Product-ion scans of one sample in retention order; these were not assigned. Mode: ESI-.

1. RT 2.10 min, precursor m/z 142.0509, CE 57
# +++ 20-100%
115.9208 99.9256
# ++ 5-20%
121.9510 101.0609

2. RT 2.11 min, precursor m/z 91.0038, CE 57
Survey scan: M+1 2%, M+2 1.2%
# +++ 20-100%
62.4059 57.3524

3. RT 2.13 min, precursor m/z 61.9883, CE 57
# +++ 20-100%
61.9883

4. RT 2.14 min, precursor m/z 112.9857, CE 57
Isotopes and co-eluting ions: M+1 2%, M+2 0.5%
# +++ 20-100%
68.9958

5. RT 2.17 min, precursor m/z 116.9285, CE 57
# +++ 20-100%
116.9286 99.9258 73.0295

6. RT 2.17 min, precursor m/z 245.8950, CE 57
# +++ 20-100%
245.8949 61.9883
# ++ 5-20%
199.9018

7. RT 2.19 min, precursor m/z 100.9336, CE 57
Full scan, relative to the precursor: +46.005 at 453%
# +++ 20-100%
94.0066 84.9510

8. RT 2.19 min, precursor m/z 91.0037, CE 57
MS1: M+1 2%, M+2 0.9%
# +++ 20-100%
73.5494 55.8424 54.3573

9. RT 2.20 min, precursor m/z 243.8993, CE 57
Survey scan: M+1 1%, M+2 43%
# +++ 20-100%
243.8996 61.9883
# ++ 5-20%
197.9064

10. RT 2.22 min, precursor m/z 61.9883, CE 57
# +++ 20-100%
61.9883

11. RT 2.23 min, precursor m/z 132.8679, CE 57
# +++ 20-100%
132.8679
# + 0-5%
121.0962 111.0188 50.9203

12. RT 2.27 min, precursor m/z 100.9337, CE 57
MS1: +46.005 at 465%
# +++ 20-100%
84.9515 57.9540 52.9507

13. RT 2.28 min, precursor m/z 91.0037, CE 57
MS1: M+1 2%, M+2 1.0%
# +++ 20-100%
88.9837 84.9450 83.4874 81.5121 80.3859 73.5698 64.7622 61.1191 50.4103

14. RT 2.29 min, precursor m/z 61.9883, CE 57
# +++ 20-100%
61.9882

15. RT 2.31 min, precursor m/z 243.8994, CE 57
# +++ 20-100%
243.9002 61.9883
# ++ 5-20%
197.9062

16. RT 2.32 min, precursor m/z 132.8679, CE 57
# +++ 20-100%
132.8679
# + 0-5%
125.5454 93.5361 67.5677 66.7672 65.6393

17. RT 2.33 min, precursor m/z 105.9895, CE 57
# +++ 20-100%
59.9964
# ++ 5-20%
105.9893
# + 0-5%
101.1157

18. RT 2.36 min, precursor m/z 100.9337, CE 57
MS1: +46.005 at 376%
# +++ 20-100%
84.9510 83.9947

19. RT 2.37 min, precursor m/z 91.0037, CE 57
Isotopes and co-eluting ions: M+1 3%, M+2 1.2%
# +++ 20-100%
75.1785 67.3111 62.9397 53.6420

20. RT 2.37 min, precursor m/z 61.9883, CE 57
# +++ 20-100%
61.9883

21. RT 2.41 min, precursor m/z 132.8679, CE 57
# +++ 20-100%
132.8679
# + 0-5%
119.0516 111.3640 93.6865 57.4925

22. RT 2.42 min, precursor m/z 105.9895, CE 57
# +++ 20-100%
59.9964
# ++ 5-20%
105.9895
# + 0-5%
103.8557 65.5855 63.3195

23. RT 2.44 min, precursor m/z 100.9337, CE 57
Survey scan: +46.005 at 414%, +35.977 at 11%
# +++ 20-100%
75.0443

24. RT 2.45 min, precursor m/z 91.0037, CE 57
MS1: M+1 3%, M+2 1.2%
# +++ 20-100%
68.8244 61.0842 60.2098

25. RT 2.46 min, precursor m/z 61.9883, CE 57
# +++ 20-100%
61.9883

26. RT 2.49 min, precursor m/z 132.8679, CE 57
# +++ 20-100%
132.8679
# + 0-5%
96.0031

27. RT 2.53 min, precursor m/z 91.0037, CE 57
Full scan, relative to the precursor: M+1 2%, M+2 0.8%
# +++ 20-100%
87.8905 70.2200

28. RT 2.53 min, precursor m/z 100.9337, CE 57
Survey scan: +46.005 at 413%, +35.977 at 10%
# +++ 20-100%
84.9513

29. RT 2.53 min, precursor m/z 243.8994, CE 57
# +++ 20-100%
243.9002 61.9883
# ++ 5-20%
197.9066

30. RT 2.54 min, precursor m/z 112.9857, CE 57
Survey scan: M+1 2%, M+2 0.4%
# +++ 20-100%
68.9958

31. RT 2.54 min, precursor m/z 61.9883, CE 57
# +++ 20-100%
61.9883

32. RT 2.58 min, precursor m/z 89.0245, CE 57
# +++ 20-100%
89.0243

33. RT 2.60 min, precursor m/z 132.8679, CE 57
# +++ 20-100%
132.8680
# + 0-5%
88.2776 79.8593 72.4087 62.1346 55.4963 54.8372 50.6781

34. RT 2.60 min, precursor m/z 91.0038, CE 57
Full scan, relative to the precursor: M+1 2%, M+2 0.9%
# +++ 20-100%
73.0942 64.0023

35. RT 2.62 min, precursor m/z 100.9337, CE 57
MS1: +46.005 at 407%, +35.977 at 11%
# +++ 20-100%
60.0182

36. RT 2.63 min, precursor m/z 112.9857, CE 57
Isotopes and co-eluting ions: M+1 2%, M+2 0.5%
# +++ 20-100%
68.9958
# + 0-5%
112.9857

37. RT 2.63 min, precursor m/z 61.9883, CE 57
# +++ 20-100%
61.9883

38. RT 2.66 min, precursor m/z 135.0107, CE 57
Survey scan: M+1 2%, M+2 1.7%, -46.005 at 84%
# +++ 20-100%
126.1772 122.4165 99.9263 92.6328 81.6466 62.5766 59.2811 53.3761

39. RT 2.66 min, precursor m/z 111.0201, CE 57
# +++ 20-100%
111.0200 97.4493 83.8943 77.5437 70.2159
# ++ 5-20%
63.4712

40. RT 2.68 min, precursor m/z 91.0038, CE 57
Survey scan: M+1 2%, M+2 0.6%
# +++ 20-100%
58.6348 55.6369 50.1844

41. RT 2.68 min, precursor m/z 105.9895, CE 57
# +++ 20-100%
59.9964
# ++ 5-20%
105.9894

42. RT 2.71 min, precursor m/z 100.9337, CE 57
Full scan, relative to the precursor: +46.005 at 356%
# +++ 20-100%
84.9513

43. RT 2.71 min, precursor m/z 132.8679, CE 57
# +++ 20-100%
132.8679
# + 0-5%
115.3092 111.1757 91.9871 54.3662

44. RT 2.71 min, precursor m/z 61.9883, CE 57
# +++ 20-100%
61.9883

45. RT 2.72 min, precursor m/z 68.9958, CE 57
# +++ 20-100%
68.9958
# + 0-5%
62.4563

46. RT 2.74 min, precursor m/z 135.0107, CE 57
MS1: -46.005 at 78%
# +++ 20-100%
127.1954 92.0253 85.8162 60.2982

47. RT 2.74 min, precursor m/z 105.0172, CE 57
# +++ 20-100%
59.9964
# ++ 5-20%
67.5339 66.1035 53.4041

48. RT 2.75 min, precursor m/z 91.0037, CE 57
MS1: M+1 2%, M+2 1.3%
# +++ 20-100%
52.1179

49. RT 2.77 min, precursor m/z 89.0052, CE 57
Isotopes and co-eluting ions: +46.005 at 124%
# +++ 20-100%
74.9940 54.0764

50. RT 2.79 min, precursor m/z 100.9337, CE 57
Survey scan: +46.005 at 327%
# +++ 20-100%
99.9258
# ++ 5-20%
100.9610 100.9461
# + 0-5%
100.9331 100.9258

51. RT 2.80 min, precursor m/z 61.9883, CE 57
# +++ 20-100%
61.9883

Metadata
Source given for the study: Eggerthella lenta
Mass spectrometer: Thermo Q Exactive HF hybrid Orbitrap
Sample: strain: c; time point: TP3; material: Bacterial culture supernatant; sample: HR_c_TP3i_3; arg group: HR
Title: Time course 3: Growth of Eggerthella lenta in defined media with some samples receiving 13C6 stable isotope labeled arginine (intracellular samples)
